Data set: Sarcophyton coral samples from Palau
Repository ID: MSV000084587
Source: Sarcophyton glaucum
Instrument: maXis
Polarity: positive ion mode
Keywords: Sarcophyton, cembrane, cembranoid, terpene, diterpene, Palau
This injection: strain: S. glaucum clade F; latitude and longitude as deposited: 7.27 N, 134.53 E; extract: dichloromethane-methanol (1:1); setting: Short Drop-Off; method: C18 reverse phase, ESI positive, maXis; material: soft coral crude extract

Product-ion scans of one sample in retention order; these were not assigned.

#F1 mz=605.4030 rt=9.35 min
peaks = [
    (161.0359, 4),
    (179.0464, 3),
    (207.0451, 12),
    (225.0578, 38),
    (226.0589, 6),
    (433.2521, 10),
    (434.2521, 4),
    (490.3071, 5),
    (493.2731, 11),
    (545.3807, 24),
    (546.3804, 10),
    (602.4390, 19),
    (603.4462, 10),
    (605.4022, 100)
]

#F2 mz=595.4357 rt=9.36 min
peaks = [
    (121.0731, 2),
    (175.1247, 2),
    (310.2968, 1),
    (313.1815, 1),
    (338.2026, 1),
    (339.1816, 9),
    (340.1850, 3),
    (341.1979, 12),
    (342.2009, 2),
    (343.2136, 4),
    (528.4304, 3),
    (592.4385, 3),
    (593.4156, 19),
    (595.4418, 100)
]

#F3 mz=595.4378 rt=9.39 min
peaks = [
    (105.0373, 9),
    (147.0897, 8),
    (163.0900, 7),
    (313.1857, 13),
    (323.1859, 10),
    (337.1673, 10),
    (339.1834, 64),
    (340.1905, 8),
    (341.1986, 100),
    (342.2027, 18),
    (343.2146, 45),
    (344.2154, 10),
    (592.4366, 12),
    (593.4166, 87)
]

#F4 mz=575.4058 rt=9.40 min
peaks = [
    (95.0520, 1),
    (119.0566, 1),
    (133.0739, 1),
    (135.0896, 1),
    (161.1082, 1),
    (317.1993, 1),
    (319.2158, 1),
    (323.1859, 7),
    (324.1892, 2),
    (325.2000, 1),
    (572.4343, 3),
    (573.3959, 1),
    (573.4446, 4),
    (575.4055, 100)
]

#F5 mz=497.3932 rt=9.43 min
peaks = [
    (81.0369, 1),
    (109.0335, 1),
    (163.0517, 1),
    (199.0091, 1),
    (253.0282, 3),
    (254.0251, 1),
    (271.0404, 1),
    (284.7975, 1),
    (309.0954, 2),
    (327.2162, 1),
    (365.1639, 2),
    (366.1558, 1),
    (494.5504, 1),
    (497.3932, 100)
]

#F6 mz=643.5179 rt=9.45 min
peaks = [
    (95.0538, 4),
    (262.2378, 72),
    (263.2415, 17),
    (280.2490, 25),
    (281.2524, 6),
    (500.4792, 100),
    (501.4824, 38),
    (502.4901, 10),
    (518.4897, 98),
    (519.4936, 37),
    (520.5018, 11),
    (640.4471, 9),
    (640.9467, 6),
    (641.4657, 9)
]

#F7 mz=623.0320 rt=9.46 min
peaks = [
    (289.9327, 5),
    (331.9427, 8),
    (351.9507, 8),
    (393.9616, 19),
    (413.9708, 13),
    (415.9673, 10),
    (455.9818, 16),
    (457.9771, 5),
    (475.9884, 19),
    (477.9854, 32),
    (540.0037, 84),
    (541.0044, 10),
    (558.0148, 26),
    (623.0322, 100)
]

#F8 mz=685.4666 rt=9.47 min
peaks = [
    (301.1660, 1),
    (333.1956, 3),
    (369.1938, 14),
    (370.1971, 5),
    (387.2069, 2),
    (429.2187, 15),
    (430.2224, 3),
    (625.4439, 5),
    (626.4487, 2),
    (682.5001, 2),
    (682.5989, 2),
    (683.4559, 2),
    (683.5085, 3),
    (685.4667, 100)
]

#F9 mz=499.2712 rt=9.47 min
peaks = [
    (97.0336, 7),
    (109.0355, 27),
    (137.0342, 12),
    (153.0290, 19),
    (157.0790, 8),
    (165.0598, 7),
    (181.0265, 68),
    (182.0303, 7),
    (184.8682, 14),
    (190.8868, 8),
    (346.7795, 7),
    (361.2606, 12),
    (497.3903, 72),
    (499.2693, 100)
]

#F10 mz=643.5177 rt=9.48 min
peaks = [
    (119.0561, 4),
    (262.2374, 67),
    (263.2405, 12),
    (264.2511, 6),
    (280.2487, 25),
    (500.4783, 100),
    (501.4829, 39),
    (502.4888, 12),
    (518.4895, 100),
    (519.4940, 34),
    (520.5021, 11),
    (640.4484, 9),
    (640.9498, 5),
    (641.4672, 9)
]

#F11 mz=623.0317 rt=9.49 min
peaks = [
    (289.9294, 5),
    (331.9428, 9),
    (351.9521, 6),
    (353.9447, 5),
    (393.9626, 17),
    (413.9685, 11),
    (415.9651, 10),
    (455.9827, 16),
    (475.9898, 16),
    (477.9851, 30),
    (540.0033, 85),
    (541.0083, 8),
    (558.0151, 26),
    (623.0305, 100)
]

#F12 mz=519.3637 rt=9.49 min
peaks = [
    (237.1283, 9),
    (280.2487, 8),
    (281.2528, 4),
    (407.2336, 22),
    (408.2376, 6),
    (500.4753, 7),
    (516.4084, 6),
    (517.3841, 100),
    (519.3635, 99)
]

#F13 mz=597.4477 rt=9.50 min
peaks = [
    (121.0722, 3),
    (339.1825, 23),
    (340.1856, 6),
    (341.1987, 37),
    (342.2003, 9),
    (343.2132, 15),
    (344.2138, 4),
    (594.4240, 5),
    (595.4316, 63),
    (597.4478, 100)
]

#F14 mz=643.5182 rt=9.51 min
peaks = [
    (262.2380, 74),
    (263.2405, 15),
    (264.2519, 5),
    (280.2492, 29),
    (281.2512, 6),
    (401.2945, 10),
    (500.4794, 100),
    (501.4828, 39),
    (502.4904, 13),
    (518.4894, 99),
    (519.4929, 38),
    (520.5024, 12),
    (640.4487, 9),
    (641.4659, 11)
]

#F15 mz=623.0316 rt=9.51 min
peaks = [
    (289.9281, 4),
    (331.9417, 9),
    (351.9510, 7),
    (393.9634, 16),
    (413.9685, 12),
    (415.9645, 10),
    (455.9818, 18),
    (457.9745, 5),
    (475.9893, 19),
    (477.9848, 31),
    (540.0038, 86),
    (541.0099, 8),
    (558.0135, 28),
    (623.0311, 100)
]

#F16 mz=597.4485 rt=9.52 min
peaks = [
    (319.2153, 7),
    (339.1826, 41),
    (340.1856, 9),
    (341.1978, 47),
    (342.2021, 10),
    (343.2121, 13),
    (595.4333, 100),
    (597.4475, 94)
]

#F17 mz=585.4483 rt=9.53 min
peaks = [
    (121.0719, 1),
    (133.0722, 1),
    (171.0938, 1),
    (282.2668, 1),
    (327.1844, 2),
    (329.1982, 8),
    (330.2025, 2),
    (331.2074, 2),
    (341.1987, 2),
    (345.2272, 1),
    (555.4506, 1),
    (582.4144, 3),
    (583.4321, 13),
    (585.4478, 100)
]

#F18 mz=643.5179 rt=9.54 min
peaks = [
    (262.2377, 72),
    (263.2417, 14),
    (264.2529, 7),
    (280.2492, 33),
    (281.2528, 7),
    (500.4789, 100),
    (501.4832, 38),
    (502.4911, 12),
    (518.4897, 96),
    (519.4922, 39),
    (520.5043, 15),
    (581.4547, 6),
    (640.4484, 7),
    (641.4697, 16)
]

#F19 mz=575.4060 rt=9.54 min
peaks = [
    (105.0406, 1),
    (119.0558, 1),
    (131.0584, 1),
    (133.0733, 2),
    (157.0790, 1),
    (161.1053, 1),
    (317.1994, 1),
    (319.2137, 1),
    (323.1855, 5),
    (324.1883, 1),
    (325.2003, 1),
    (572.4352, 6),
    (573.4440, 6),
    (575.4053, 100)
]

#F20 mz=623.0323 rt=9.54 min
peaks = [
    (269.9217, 4),
    (331.9436, 10),
    (351.9498, 6),
    (393.9628, 18),
    (413.9713, 10),
    (415.9653, 9),
    (455.9805, 15),
    (457.9785, 5),
    (475.9880, 16),
    (477.9845, 26),
    (540.0035, 78),
    (541.0065, 10),
    (558.0147, 25),
    (623.0317, 100)
]

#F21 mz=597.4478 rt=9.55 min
peaks = [
    (339.1834, 21),
    (340.1864, 4),
    (341.1987, 32),
    (342.2018, 8),
    (343.2141, 10),
    (344.2178, 4),
    (345.2299, 2),
    (594.4243, 4),
    (595.4327, 54),
    (597.4482, 100)
]

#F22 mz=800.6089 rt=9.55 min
peaks = [
    (104.0760, 17),
    (132.0748, 7),
    (184.0517, 63),
    (185.0547, 6),
    (797.6345, 4),
    (797.6563, 4),
    (798.5516, 3),
    (798.6432, 4),
    (800.6079, 100)
]

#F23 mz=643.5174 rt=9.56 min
peaks = [
    (256.2470, 5),
    (262.2374, 74),
    (263.2414, 14),
    (264.2523, 7),
    (280.2501, 30),
    (500.4793, 100),
    (501.4809, 39),
    (502.4913, 15),
    (518.4896, 88),
    (519.4929, 38),
    (520.5016, 16),
    (581.4514, 8),
    (640.4578, 7),
    (641.4753, 20)
]

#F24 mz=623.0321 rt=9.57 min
peaks = [
    (289.9300, 4),
    (331.9429, 8),
    (351.9488, 7),
    (393.9631, 15),
    (413.9706, 9),
    (415.9661, 11),
    (455.9818, 14),
    (457.9777, 4),
    (475.9890, 17),
    (477.9841, 27),
    (540.0046, 72),
    (541.0070, 9),
    (558.0148, 22),
    (623.0321, 100)
]

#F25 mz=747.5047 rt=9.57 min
peaks = [
    (184.0515, 100),
    (185.0549, 7),
    (353.2959, 4),
    (497.3038, 11),
    (603.5366, 5),
    (744.5920, 6),
    (747.5051, 64)
]

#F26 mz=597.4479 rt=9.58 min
peaks = [
    (339.1825, 16),
    (340.1850, 4),
    (341.1984, 23),
    (342.2010, 7),
    (343.2136, 13),
    (594.4277, 4),
    (595.4316, 61),
    (597.4479, 100)
]

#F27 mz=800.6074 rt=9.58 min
peaks = [
    (86.0620, 3),
    (104.0763, 15),
    (132.0746, 9),
    (184.0516, 62),
    (185.0548, 7),
    (472.3569, 3),
    (797.6199, 4),
    (797.6613, 4),
    (798.6401, 4),
    (800.6085, 100)
]

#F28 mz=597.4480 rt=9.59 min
peaks = [
    (339.1815, 15),
    (340.1840, 4),
    (341.1992, 24),
    (342.2017, 6),
    (343.2146, 10),
    (594.4190, 5),
    (595.4323, 73),
    (597.4472, 100)
]

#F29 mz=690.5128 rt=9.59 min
peaks = [
    (251.2222, 2),
    (325.2619, 15),
    (326.2633, 3),
    (374.2935, 17),
    (375.2960, 3),
    (438.2951, 40),
    (439.2983, 9),
    (440.2975, 3),
    (626.5121, 28),
    (627.5132, 12),
    (628.5188, 4),
    (687.4800, 15),
    (688.4883, 9),
    (690.5113, 100)
]

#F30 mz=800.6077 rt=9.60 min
peaks = [
    (104.0756, 19),
    (132.0748, 9),
    (184.0512, 80),
    (185.0544, 8),
    (797.6364, 6),
    (798.6505, 6),
    (800.6072, 100)
]

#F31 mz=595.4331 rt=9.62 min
peaks = [
    (188.0608, 2),
    (269.1360, 2),
    (271.1180, 2),
    (337.1680, 3),
    (339.1833, 34),
    (340.1852, 7),
    (341.1972, 13),
    (342.2036, 3),
    (343.2127, 6),
    (497.2763, 1),
    (592.4047, 2),
    (593.4174, 11),
    (595.4324, 100)
]

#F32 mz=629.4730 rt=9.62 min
peaks = [
    (325.2043, 6),
    (327.2149, 4),
    (341.1981, 3),
    (371.2119, 20),
    (372.2134, 4),
    (373.2256, 14),
    (374.2318, 5),
    (375.2465, 3),
    (569.4519, 7),
    (626.4779, 4),
    (626.5394, 6),
    (627.4556, 49),
    (627.5391, 4),
    (629.4744, 100)
]

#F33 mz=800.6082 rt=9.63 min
peaks = [
    (104.0756, 15),
    (132.0741, 10),
    (184.0515, 100),
    (185.0555, 12),
    (797.6298, 7),
    (798.6498, 5),
    (800.6074, 97)
]

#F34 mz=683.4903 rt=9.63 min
peaks = [
    (151.0499, 9),
    (163.0507, 11),
    (165.0683, 21),
    (177.0699, 9),
    (191.0841, 9),
    (203.0857, 13),
    (273.1693, 14),
    (283.1543, 20),
    (301.1663, 36),
    (302.1690, 5),
    (333.1945, 100),
    (334.1985, 22),
    (351.2787, 6),
    (681.5000, 6)
]

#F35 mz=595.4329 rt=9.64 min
peaks = [
    (109.0706, 1),
    (271.1160, 1),
    (337.1656, 3),
    (339.1832, 35),
    (340.1843, 7),
    (341.1975, 20),
    (342.2016, 4),
    (343.2122, 4),
    (593.4183, 13),
    (593.5050, 2),
    (595.4321, 100)
]

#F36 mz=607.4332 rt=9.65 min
peaks = [
    (93.0377, 3),
    (107.0554, 2),
    (135.0891, 2),
    (145.0731, 2),
    (147.0910, 2),
    (159.0903, 2),
    (353.1917, 1),
    (355.1801, 4),
    (355.2158, 20),
    (356.2180, 5),
    (551.3980, 1),
    (604.4955, 4),
    (605.4284, 4),
    (607.4320, 100)
]

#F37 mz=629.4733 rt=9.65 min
peaks = [
    (325.2030, 4),
    (371.2098, 36),
    (372.2143, 10),
    (373.2248, 17),
    (374.2264, 4),
    (567.4377, 7),
    (568.4386, 3),
    (569.4492, 3),
    (626.4355, 3),
    (626.4846, 3),
    (626.5358, 4),
    (627.4539, 58),
    (627.5421, 2),
    (629.4733, 100)
]

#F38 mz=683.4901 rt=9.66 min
peaks = [
    (151.0509, 10),
    (163.0511, 10),
    (165.0669, 20),
    (177.0689, 12),
    (203.0866, 12),
    (205.1025, 6),
    (273.1704, 11),
    (283.1558, 11),
    (301.1665, 34),
    (302.1692, 10),
    (333.1950, 100),
    (334.1984, 18),
    (351.2803, 6),
    (681.5002, 7)
]

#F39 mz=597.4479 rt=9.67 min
peaks = [
    (339.1822, 27),
    (340.1872, 6),
    (341.1986, 18),
    (342.2026, 4),
    (595.4321, 92),
    (597.4476, 100)
]

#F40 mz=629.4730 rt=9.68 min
peaks = [
    (371.2108, 22),
    (372.2134, 6),
    (373.2245, 16),
    (374.2292, 6),
    (567.4350, 22),
    (568.4378, 9),
    (569.4498, 5),
    (626.5341, 5),
    (627.4437, 100),
    (629.4734, 80)
]

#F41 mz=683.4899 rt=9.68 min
peaks = [
    (124.0142, 8),
    (151.0500, 9),
    (163.0515, 11),
    (165.0673, 19),
    (177.0680, 11),
    (191.0855, 6),
    (203.0871, 12),
    (205.1016, 6),
    (273.1694, 13),
    (283.1546, 14),
    (301.1666, 28),
    (302.1714, 7),
    (333.1949, 100),
    (334.1984, 23)
]

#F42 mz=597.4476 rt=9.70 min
peaks = [
    (339.1823, 32),
    (340.1857, 6),
    (341.1979, 22),
    (342.2022, 4),
    (343.2134, 5),
    (595.4327, 86),
    (597.4481, 100)
]

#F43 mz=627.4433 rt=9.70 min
peaks = [
    (323.1887, 5),
    (325.2020, 5),
    (371.2097, 20),
    (372.2152, 5),
    (373.2249, 31),
    (374.2312, 8),
    (567.4373, 23),
    (568.4410, 9),
    (569.4495, 4),
    (624.0344, 13),
    (624.5183, 7),
    (625.4434, 16),
    (625.5161, 4),
    (627.4458, 100)
]

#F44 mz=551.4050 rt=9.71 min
peaks = [
    (95.0518, 1),
    (121.0736, 1),
    (133.0726, 1),
    (135.0894, 1),
    (157.0780, 1),
    (268.2857, 1),
    (296.3201, 3),
    (298.3338, 1),
    (299.1863, 2),
    (323.1851, 7),
    (324.1876, 1),
    (435.2294, 1),
    (549.3843, 1),
    (551.4044, 100)
]

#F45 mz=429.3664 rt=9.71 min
peaks = [
    (121.0726, 5),
    (137.0700, 8),
    (149.0723, 8),
    (163.0874, 19),
    (165.0674, 100),
    (166.0700, 7),
    (175.0892, 7),
    (177.0684, 14),
    (191.0847, 14),
    (205.1025, 14),
    (219.1207, 6),
    (427.2074, 7),
    (427.2930, 11),
    (429.3629, 19)
]

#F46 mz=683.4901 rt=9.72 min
peaks = [
    (151.0499, 10),
    (163.0519, 15),
    (165.0679, 24),
    (177.0683, 13),
    (203.0858, 17),
    (205.1025, 8),
    (273.1691, 14),
    (283.1550, 14),
    (301.1664, 38),
    (302.1693, 6),
    (333.1945, 100),
    (334.1985, 26),
    (681.5042, 7),
    (683.4872, 6)
]

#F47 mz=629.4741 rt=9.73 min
peaks = [
    (325.2043, 10),
    (327.2186, 4),
    (371.2107, 21),
    (372.2145, 6),
    (373.2250, 23),
    (374.2328, 7),
    (375.2368, 4),
    (567.4374, 52),
    (568.4375, 19),
    (569.4509, 7),
    (626.4522, 8),
    (626.5308, 13),
    (627.4542, 87),
    (629.4723, 100)
]

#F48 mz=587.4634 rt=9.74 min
peaks = [
    (329.1965, 4),
    (331.2132, 17),
    (332.2165, 3),
    (557.4544, 3),
    (558.4589, 1),
    (584.4359, 6),
    (585.4478, 31),
    (587.4631, 100)
]

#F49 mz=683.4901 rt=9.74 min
peaks = [
    (151.0490, 14),
    (163.0517, 11),
    (165.0670, 17),
    (177.0683, 15),
    (191.0863, 8),
    (203.0853, 13),
    (205.1030, 16),
    (273.1698, 15),
    (283.1541, 10),
    (301.1673, 42),
    (333.1953, 100),
    (334.1989, 22),
    (681.4792, 15),
    (683.4978, 24)
]

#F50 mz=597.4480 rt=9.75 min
peaks = [
    (339.1831, 10),
    (341.1978, 32),
    (342.2020, 7),
    (343.2143, 5),
    (595.4323, 64),
    (597.4477, 100)
]

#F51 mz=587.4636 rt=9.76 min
peaks = [
    (329.1965, 6),
    (330.1994, 3),
    (331.2131, 20),
    (332.2163, 5),
    (557.4421, 3),
    (584.4373, 10),
    (585.4470, 45),
    (587.4625, 100)
]

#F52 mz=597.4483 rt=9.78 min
peaks = [
    (339.1823, 21),
    (340.1857, 4),
    (341.1983, 32),
    (342.2021, 7),
    (343.2128, 9),
    (595.4323, 95),
    (597.4480, 100)
]

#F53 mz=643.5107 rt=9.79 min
peaks = [
    (262.2381, 32),
    (280.2500, 16),
    (385.2269, 26),
    (500.4793, 58),
    (501.4828, 24),
    (502.4919, 15),
    (518.4890, 56),
    (519.4927, 21),
    (520.5040, 19),
    (581.4525, 37),
    (582.4551, 16),
    (583.4677, 17),
    (640.4646, 15),
    (641.4761, 100)
]

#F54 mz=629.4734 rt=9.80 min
peaks = [
    (371.2110, 19),
    (372.2128, 6),
    (373.2255, 31),
    (374.2288, 6),
    (567.4357, 9),
    (569.4498, 5),
    (626.4538, 5),
    (626.5338, 8),
    (627.4493, 100),
    (627.5328, 5),
    (629.4710, 68)
]

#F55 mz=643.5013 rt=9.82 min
peaks = [
    (262.2381, 22),
    (385.2261, 32),
    (387.2421, 27),
    (500.4784, 45),
    (501.4816, 16),
    (502.4913, 19),
    (518.4904, 37),
    (519.4927, 15),
    (520.5038, 15),
    (581.4528, 29),
    (582.4562, 13),
    (583.4686, 20),
    (640.4778, 26),
    (641.4766, 100)
]

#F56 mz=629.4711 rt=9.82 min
peaks = [
    (371.2100, 11),
    (373.2256, 5),
    (626.5311, 4),
    (627.4418, 100),
    (629.4679, 24)
]

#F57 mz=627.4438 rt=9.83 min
peaks = [
    (323.1856, 5),
    (325.1999, 3),
    (369.1943, 5),
    (371.2100, 11),
    (372.2125, 2),
    (373.2262, 10),
    (567.4361, 3),
    (569.4460, 3),
    (624.0317, 10),
    (624.4355, 3),
    (624.5211, 7),
    (625.4442, 15),
    (625.5166, 4),
    (627.4456, 100)
]

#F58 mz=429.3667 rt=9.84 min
peaks = [
    (137.0680, 4),
    (149.0707, 13),
    (151.0508, 5),
    (163.0880, 17),
    (165.0673, 100),
    (166.0703, 15),
    (167.0464, 9),
    (177.0686, 16),
    (177.1049, 4),
    (191.0852, 16),
    (205.1025, 13),
    (219.1199, 8),
    (233.1347, 5),
    (429.3676, 15)
]

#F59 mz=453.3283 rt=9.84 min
peaks = [
    (187.0152, 100),
    (188.0183, 13),
    (453.3268, 16)
]

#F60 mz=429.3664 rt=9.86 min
peaks = [
    (135.0532, 4),
    (137.0700, 4),
    (149.0710, 10),
    (163.0877, 14),
    (165.0674, 100),
    (166.0707, 9),
    (175.0887, 5),
    (177.0683, 15),
    (191.0857, 13),
    (205.1031, 15),
    (219.1191, 9),
    (233.1364, 5),
    (429.3651, 11)
]

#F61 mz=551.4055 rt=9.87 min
peaks = [
    (107.0532, 7),
    (145.0759, 5),
    (171.0954, 5),
    (262.2333, 7),
    (263.2427, 7),
    (296.2240, 5),
    (296.3208, 9),
    (297.1732, 6),
    (299.1844, 5),
    (323.1883, 7),
    (548.4642, 4),
    (549.3932, 6),
    (549.4253, 6),
    (551.4039, 100)
]

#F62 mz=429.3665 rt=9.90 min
peaks = [
    (149.0713, 10),
    (163.0882, 17),
    (165.0672, 100),
    (166.0729, 6),
    (175.0882, 6),
    (177.0689, 16),
    (191.0846, 14),
    (205.1033, 15),
    (219.1194, 9),
    (427.2936, 5),
    (429.3668, 13)
]

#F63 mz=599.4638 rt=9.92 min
peaks = [
    (341.1978, 9),
    (342.2004, 2),
    (343.2134, 20),
    (344.2164, 4),
    (596.4357, 8),
    (597.4479, 41),
    (599.4636, 100)
]

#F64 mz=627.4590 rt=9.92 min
peaks = [
    (84.9950, 1),
    (121.0355, 2),
    (325.2014, 1),
    (369.1958, 4),
    (371.2093, 14),
    (372.2135, 3),
    (373.2250, 4),
    (567.4334, 2),
    (607.4709, 1),
    (624.0360, 2),
    (624.4365, 1),
    (624.5137, 2),
    (625.4432, 11),
    (627.4594, 100)
]

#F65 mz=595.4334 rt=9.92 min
peaks = [
    (133.0728, 3),
    (323.1842, 4),
    (337.1676, 3),
    (339.1814, 17),
    (340.1838, 4),
    (341.1974, 24),
    (342.2001, 6),
    (343.2138, 49),
    (344.2173, 4),
    (581.4550, 3),
    (592.4972, 5),
    (593.4162, 21),
    (593.5083, 4),
    (595.4328, 100)
]

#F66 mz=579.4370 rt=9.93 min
peaks = [
    (95.0525, 6),
    (121.0715, 8),
    (133.0733, 7),
    (135.0897, 7),
    (147.0915, 6),
    (149.1059, 6),
    (159.0926, 6),
    (179.0836, 7),
    (323.1867, 23),
    (324.1903, 8),
    (325.2013, 15),
    (327.2194, 15),
    (577.4212, 69),
    (579.4363, 100)
]

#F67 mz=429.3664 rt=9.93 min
peaks = [
    (149.0703, 13),
    (163.0878, 27),
    (165.0678, 100),
    (166.0706, 20),
    (175.0872, 10),
    (177.0671, 19),
    (177.1040, 6),
    (191.0869, 16),
    (205.1024, 12),
    (219.1168, 7),
    (367.1824, 8),
    (427.2021, 10),
    (427.2930, 10),
    (429.3674, 19)
]

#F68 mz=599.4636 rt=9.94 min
peaks = [
    (341.1985, 6),
    (343.2139, 24),
    (344.2169, 7),
    (596.4369, 4),
    (597.4478, 52),
    (599.4630, 100)
]

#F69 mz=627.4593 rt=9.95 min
peaks = [
    (105.0392, 3),
    (369.1928, 7),
    (371.2100, 21),
    (372.2152, 5),
    (372.2798, 3),
    (373.2247, 19),
    (374.2318, 3),
    (567.4362, 3),
    (569.4509, 4),
    (624.0370, 8),
    (624.4345, 4),
    (624.5219, 5),
    (625.4437, 21),
    (627.4589, 100)
]

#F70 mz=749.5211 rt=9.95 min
peaks = [
    (184.0517, 5),
    (185.0545, 1),
    (239.2217, 1),
    (313.2622, 2),
    (361.2650, 1),
    (493.2727, 6),
    (494.2784, 2),
    (497.3047, 16),
    (498.3078, 5),
    (579.4348, 1),
    (581.4548, 1),
    (746.5962, 2),
    (747.5760, 1),
    (749.5204, 100)
]

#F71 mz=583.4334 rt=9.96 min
peaks = [
    (325.2037, 9),
    (327.2185, 16),
    (328.2232, 3),
    (329.1989, 6),
    (355.2141, 15),
    (356.2175, 2),
    (580.4416, 42),
    (581.4504, 61),
    (583.4343, 100)
]

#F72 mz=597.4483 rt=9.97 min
peaks = [
    (339.1825, 7),
    (340.1848, 2),
    (341.1973, 7),
    (342.1998, 1),
    (343.2138, 11),
    (344.2170, 3),
    (345.2271, 1),
    (475.3701, 1),
    (595.4324, 17),
    (597.4486, 100)
]

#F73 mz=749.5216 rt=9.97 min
peaks = [
    (184.0517, 10),
    (185.0554, 3),
    (313.2616, 2),
    (361.2630, 2),
    (392.2831, 1),
    (493.2757, 8),
    (494.2781, 2),
    (497.3055, 15),
    (498.3067, 5),
    (579.4369, 2),
    (581.4532, 1),
    (746.5895, 3),
    (747.5137, 2),
    (749.5214, 100)
]

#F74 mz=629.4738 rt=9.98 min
peaks = [
    (325.2025, 3),
    (371.2105, 14),
    (372.2102, 3),
    (373.2254, 18),
    (374.2282, 5),
    (567.4374, 4),
    (569.4488, 3),
    (626.4488, 5),
    (626.5336, 6),
    (627.4592, 66),
    (627.5327, 3),
    (629.4742, 100)
]

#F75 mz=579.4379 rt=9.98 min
peaks = [
    (147.0914, 3),
    (323.1867, 21),
    (324.1901, 3),
    (325.2016, 8),
    (577.4203, 74),
    (579.4371, 100)
]

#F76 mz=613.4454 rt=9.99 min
peaks = [
    (133.0730, 4),
    (325.1982, 4),
    (355.1784, 13),
    (355.2148, 12),
    (357.1940, 15),
    (357.2270, 7),
    (358.1968, 4),
    (359.2105, 12),
    (553.4252, 4),
    (555.3924, 4),
    (595.4424, 5),
    (610.4517, 32),
    (611.4562, 67),
    (613.4457, 100)
]

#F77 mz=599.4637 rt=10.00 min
peaks = [
    (339.1826, 2),
    (340.1886, 2),
    (341.1981, 4),
    (343.2141, 22),
    (344.2181, 5),
    (345.2260, 2),
    (596.4363, 10),
    (597.4485, 35),
    (599.4637, 100)
]

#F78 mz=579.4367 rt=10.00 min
peaks = [
    (133.0741, 3),
    (147.0908, 2),
    (323.1855, 15),
    (324.1909, 4),
    (325.2024, 7),
    (327.2188, 4),
    (577.4218, 54),
    (579.4367, 100)
]

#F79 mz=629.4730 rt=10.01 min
peaks = [
    (371.2102, 19),
    (372.2132, 5),
    (373.2256, 12),
    (567.4348, 7),
    (626.4507, 5),
    (626.5331, 8),
    (627.4608, 100),
    (629.4727, 57)
]

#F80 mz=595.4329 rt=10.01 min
peaks = [
    (119.0580, 2),
    (325.2053, 2),
    (337.1370, 2),
    (337.1640, 2),
    (337.1993, 2),
    (339.1820, 29),
    (340.1863, 6),
    (341.1969, 10),
    (342.2015, 2),
    (343.2146, 19),
    (553.4539, 3),
    (592.4393, 3),
    (593.4174, 14),
    (595.4329, 100)
]

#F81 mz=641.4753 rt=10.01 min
peaks = [
    (262.2377, 5),
    (325.2023, 4),
    (383.2121, 4),
    (385.2284, 9),
    (387.2047, 6),
    (500.4790, 6),
    (518.4906, 7),
    (579.4399, 10),
    (580.4409, 4),
    (581.4509, 15),
    (582.4541, 6),
    (638.4505, 14),
    (639.4584, 28),
    (641.4755, 100)
]

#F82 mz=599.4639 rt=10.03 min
peaks = [
    (340.1888, 2),
    (341.1979, 8),
    (343.2138, 20),
    (344.2177, 5),
    (345.2276, 4),
    (596.4357, 24),
    (597.4471, 52),
    (599.4631, 100)
]

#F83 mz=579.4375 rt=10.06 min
peaks = [
    (321.1711, 2),
    (323.1873, 10),
    (324.1906, 2),
    (325.2018, 3),
    (327.1829, 4),
    (327.2151, 2),
    (576.4702, 1),
    (577.4222, 16),
    (579.4371, 100)
]

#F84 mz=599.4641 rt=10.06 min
peaks = [
    (340.1845, 2),
    (341.1989, 7),
    (342.2024, 2),
    (343.2130, 10),
    (344.2184, 3),
    (596.4360, 30),
    (597.4475, 37),
    (599.4639, 100)
]

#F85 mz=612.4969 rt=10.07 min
peaks = [
    (333.1923, 2),
    (340.3127, 3),
    (341.1998, 4),
    (343.2112, 2),
    (355.2154, 19),
    (356.2195, 4),
    (357.2294, 6),
    (358.1973, 2),
    (359.2140, 6),
    (553.4230, 2),
    (555.4407, 2),
    (609.4500, 50),
    (610.4523, 25),
    (612.4960, 100)
]

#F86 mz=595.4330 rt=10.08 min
peaks = [
    (107.0545, 1),
    (254.2333, 1),
    (339.1833, 6),
    (340.1858, 1),
    (341.1986, 5),
    (342.2004, 1),
    (343.2125, 2),
    (577.4265, 1),
    (592.4424, 2),
    (593.4207, 3),
    (595.4324, 100)
]

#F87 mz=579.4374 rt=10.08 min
peaks = [
    (107.0553, 1),
    (119.0570, 1),
    (147.0911, 1),
    (321.1719, 4),
    (323.1862, 13),
    (324.1892, 3),
    (325.2027, 8),
    (326.2095, 1),
    (327.1835, 6),
    (327.2126, 3),
    (576.4619, 1),
    (577.4264, 28),
    (579.4371, 100)
]

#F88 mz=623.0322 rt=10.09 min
peaks = [
    (331.9431, 11),
    (351.9498, 7),
    (369.1945, 8),
    (393.9624, 15),
    (413.9699, 11),
    (415.9647, 9),
    (455.9831, 10),
    (475.9896, 17),
    (477.9863, 28),
    (540.0042, 86),
    (541.0051, 8),
    (558.0164, 25),
    (621.4475, 7),
    (623.0317, 100)
]

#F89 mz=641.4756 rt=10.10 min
peaks = [
    (341.2339, 9),
    (357.2297, 22),
    (358.2354, 7),
    (383.2097, 18),
    (385.2259, 42),
    (386.2285, 10),
    (500.4818, 7),
    (518.4885, 8),
    (579.4387, 17),
    (581.4531, 24),
    (582.4553, 8),
    (638.4482, 14),
    (639.4603, 81),
    (641.4745, 100)
]

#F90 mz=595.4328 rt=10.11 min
peaks = [
    (107.0536, 1),
    (131.0575, 1),
    (337.1669, 1),
    (339.1832, 7),
    (340.1851, 1),
    (341.1982, 5),
    (342.2037, 1),
    (343.2108, 2),
    (592.4432, 1),
    (593.4483, 2),
    (595.4326, 100)
]

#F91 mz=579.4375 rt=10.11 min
peaks = [
    (295.1764, 9),
    (323.1862, 16),
    (325.2025, 10),
    (327.1812, 5),
    (577.4402, 79),
    (579.4377, 100)
]
